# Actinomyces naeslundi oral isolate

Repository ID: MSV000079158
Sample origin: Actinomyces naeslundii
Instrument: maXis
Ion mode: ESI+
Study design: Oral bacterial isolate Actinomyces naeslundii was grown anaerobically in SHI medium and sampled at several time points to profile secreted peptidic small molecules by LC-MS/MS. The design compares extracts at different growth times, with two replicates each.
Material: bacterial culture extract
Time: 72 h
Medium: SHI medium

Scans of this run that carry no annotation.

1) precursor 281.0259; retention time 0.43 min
162.9965|100
263.0132|41
181.0071|38
135.0022|28
153.0144|19
164.0006|13
217.0094|12
113.0202|11
137.0183|10
156.9847|10
161.0238|9
147.0066|9
168.0100|9
160.9746|8
195.0741|8
182.0042|8
201.0537|8
222.0483|8

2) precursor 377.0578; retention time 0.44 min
259.0295|100
277.0397|65
241.0186|38
261.0212|24
260.0334|21
213.0225|21
141.0023|16
278.0420|16
223.0065|15
159.0135|14
279.0368|13
195.0160|12
177.0221|10
242.0169|10
215.0154|9
233.0511|9
224.0104|9
261.0586|9

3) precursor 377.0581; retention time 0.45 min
259.0297|100
277.0385|67
241.0169|37
261.0238|32
213.0235|25
279.0349|24
278.0410|16
260.0319|15
375.0512|15
159.0110|13
243.0140|13
141.0000|12
177.0247|11
231.0317|11
223.0086|11
215.0093|10
151.0162|10
161.0008|10

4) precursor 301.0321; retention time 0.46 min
183.0038|100
191.0196|40
181.0060|26
174.9896|20
201.0135|20
281.0203|20
101.0262|19
241.0285|19
263.0102|18
164.9896|17
249.0311|16
141.0144|14
250.0271|14
147.0177|12
231.0095|12
160.0148|12
110.0087|12
193.0097|11

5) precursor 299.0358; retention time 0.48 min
183.0029|100
191.0195|53
181.0073|43
182.0171|35
257.2455|34
164.9920|31
281.0232|30
217.0116|24
101.0232|22
241.0294|22
201.0123|18
263.0158|18
135.0084|16
163.0073|15
98.9781|14
132.0053|14
134.0205|14
156.0226|13

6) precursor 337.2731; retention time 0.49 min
207.9609|100
160.9935|91
235.0257|81
243.0470|79
220.0182|71
298.9871|69
101.0180|68
211.9461|68
219.2189|68
316.9861|68
176.9455|67
115.0349|66
150.9709|65
243.9662|65
141.0162|64
175.9541|64
149.9599|63
163.9819|62

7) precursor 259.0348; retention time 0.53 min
141.0147|100
174.9897|32
117.9612|22
218.9566|21
110.9742|19
171.9931|19
257.2443|18
200.9473|16
234.0321|16
113.0145|15
234.0047|14
171.9452|14
103.0755|13
151.9846|13
131.9504|12
241.0211|12
115.9631|12
129.0585|12

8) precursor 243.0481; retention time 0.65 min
181.0963|100
125.0685|36
156.9793|33
243.0469|30
182.0972|27
138.9762|20
192.9989|18
153.1006|14
218.0477|11
188.0123|11
106.0785|10
110.9752|10
199.0153|10
171.9461|10
136.1183|10
174.9901|10
225.8092|10
203.0312|9

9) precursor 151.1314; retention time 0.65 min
135.1036|100
134.0969|35
151.1299|25
120.0808|20
136.1091|15
149.1130|6
118.9721|6
111.0067|6
130.0189|5
139.0339|5
121.0586|4
117.0631|4
122.0965|3
71.9971|3

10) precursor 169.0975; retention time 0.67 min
169.0957|100
121.0826|18
110.9740|15
135.1194|12
152.9824|12
104.0571|12
160.0360|12
125.9833|11
97.0277|11
141.1066|11
150.0184|11
116.0082|11
98.0576|10
134.0297|10
154.0971|10
111.0801|10
159.0300|10
149.9648|10

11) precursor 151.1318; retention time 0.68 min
135.1040|100
151.1284|48
134.0963|47
136.1084|19
120.0794|17
132.0030|14
122.0931|13
130.9634|9
132.0853|9
94.0650|8
119.0731|8
111.0109|7
133.0018|7
93.0563|6
107.0749|6
117.0695|6
106.0641|5
137.0254|5

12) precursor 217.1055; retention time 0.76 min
217.1034|100
174.9881|18
110.9731|11
115.9589|10
149.0134|10
138.9705|9
165.0055|9
170.1086|9
193.0421|9
99.0910|9
197.0695|9
212.9846|8
177.0038|8
139.0080|8
140.9128|8
130.9419|8
197.0974|7
100.9922|7

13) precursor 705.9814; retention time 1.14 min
644.0062|100
645.0177|25
602.0212|22
622.0293|22
705.9797|22
537.7505|18
500.8981|16
191.9624|11
455.9918|10
581.9973|10
538.0078|9
690.0957|9
427.9864|9
600.0190|8
683.9785|8
332.9427|8
354.9561|8
606.4173|8

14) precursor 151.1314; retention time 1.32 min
135.1051|100
134.0968|37
151.1296|18
136.1050|18
129.0199|13
120.0838|10
130.9624|10
119.0474|9
106.0180|8
91.0533|7
120.0185|7
132.0019|7
115.0211|7
115.0392|6
125.0321|6
95.0830|6
122.0965|6
105.0638|6

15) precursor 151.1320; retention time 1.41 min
135.1026|100
134.0956|64
151.1286|41
136.1057|29
132.0032|17
110.0129|8
133.0064|8
106.0641|8
112.0049|7
128.0188|7
93.9357|7
106.0047|7
104.0488|6
120.0796|6
114.9666|6
116.9317|6
138.1342|5
79.9585|4

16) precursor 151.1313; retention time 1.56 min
135.1035|100
134.0961|42
151.1293|39
136.1071|27
132.0033|14
135.0500|13
131.0079|10
136.0752|10
94.0650|9
106.0600|9
110.0087|9
97.9866|8
128.9839|8
120.0752|8
136.0301|8
125.1078|7
134.0021|7
135.1796|4

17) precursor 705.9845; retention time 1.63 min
644.0101|100
602.0182|37
705.9839|32
502.0032|14
335.9488|14
518.0104|12
644.9962|12
622.0226|12
603.0268|11
607.0103|11
623.0157|10
518.8229|10
693.0909|9
648.5516|9
434.9394|8
322.3045|8
562.0070|8
661.1613|8

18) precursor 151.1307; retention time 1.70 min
135.1025|100
134.0952|52
151.1298|31
132.0015|16
136.1103|13
121.0288|13
120.0800|10
104.0072|9
110.9752|8
128.0171|7
138.0874|7
92.9085|7
149.1228|7
149.0984|7
133.0936|6
112.9547|6
139.1090|6
137.0044|6

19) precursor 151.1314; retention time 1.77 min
135.1036|100
151.1303|37
134.0960|30
132.0026|21
134.9576|13
135.1264|10
136.1094|10
149.0377|10
132.0785|9
94.0620|9
120.0862|9
105.9556|7
145.0822|7
110.9815|6
122.0922|6

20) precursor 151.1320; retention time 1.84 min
135.1038|100
151.1308|48
134.0963|26
136.1118|16
120.0818|15
132.0081|13
110.0109|10
128.0184|10
112.0039|10
146.9942|9
133.0096|9
108.0802|9
122.9734|9
138.0547|9
107.0462|8
98.9584|7
149.1228|7

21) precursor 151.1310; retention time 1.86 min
135.1042|100
136.1036|30
151.1300|28
110.0072|25
134.0958|21
120.0829|15
132.0036|12
132.0808|10
112.0070|7
137.1106|7
122.0966|6
149.0183|4

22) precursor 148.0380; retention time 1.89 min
135.1034|100
134.0950|30
132.0027|26
121.0367|21
124.0119|20
132.9973|19
144.0031|18
120.0818|16
106.0091|16
129.0540|15
112.9569|15
104.0062|14
110.9753|14
105.0581|12
128.9546|10

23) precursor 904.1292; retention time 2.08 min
644.0048|100
283.1050|38
645.0106|27
732.6148|7
646.0146|6
646.8499|6
408.9791|6
342.0020|6
660.0259|6
494.9695|5
621.5811|5
677.0010|5
284.1129|5
286.1006|5
700.5773|5
646.9916|5
698.9768|5
573.9021|4

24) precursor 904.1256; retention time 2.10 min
644.0087|100
283.1040|46
281.1147|15
644.8572|14
622.0101|13
279.2281|13
602.9232|12
284.1087|11
333.0153|11
167.0699|11
645.3070|10
463.3637|10
559.0387|10
645.0085|10
653.8893|10
281.0836|10
711.8635|9
413.9283|9

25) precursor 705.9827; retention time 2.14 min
644.0078|100
645.0032|61
705.9784|52
690.0281|23
520.0151|22
484.9566|18
540.0349|14
622.0157|14
297.1078|13
602.0780|13
393.9545|13
389.1030|12
406.7685|12
637.9772|12
667.9643|12
619.0383|12
603.0502|11
645.0897|11

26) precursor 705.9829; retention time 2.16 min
644.0076|100
705.9837|60
582.0151|26
645.0283|22
565.8540|21
666.5042|21
562.0117|20
562.5781|20
602.0328|18
603.0189|18
469.9585|17
622.0534|16
455.9923|14
517.9937|14
669.5236|13
453.9741|13
648.4705|13
396.4272|12

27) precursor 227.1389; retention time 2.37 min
227.1372|100
128.9471|19
135.9443|14
160.9910|13
145.9272|12
136.1091|11
154.1217|11
126.0579|10
153.0316|10
176.9137|10
125.0701|10
177.0223|10
185.9740|10
202.9688|10
115.9632|10
157.9876|10
186.9551|10
225.1309|10

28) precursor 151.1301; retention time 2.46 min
135.1039|100
151.1298|51
134.0953|30
120.0809|20
136.1076|16
106.0636|15
134.9391|9
116.9332|9
132.0029|8
104.0488|8
118.0665|8
149.1325|8
115.9632|7
137.1106|7
128.9840|7
128.0184|7
134.1289|6
91.0590|5

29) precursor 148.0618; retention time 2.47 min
135.1047|100
134.0987|65
132.0015|39
106.0688|28
120.0800|27
120.8485|24
145.9730|23
131.9093|21
106.0055|19
121.0871|18
122.0174|18
110.9774|15
128.9795|14
116.9705|14

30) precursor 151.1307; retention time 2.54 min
135.1035|100
151.1317|35
132.0042|31
134.0954|27
136.1035|18
123.1014|17
120.0294|14
135.0639|14
132.0876|14
94.0654|13
108.0471|12
120.0848|11
112.0112|11
132.9559|10
131.0717|10
133.0064|10
106.0047|10
111.0109|10
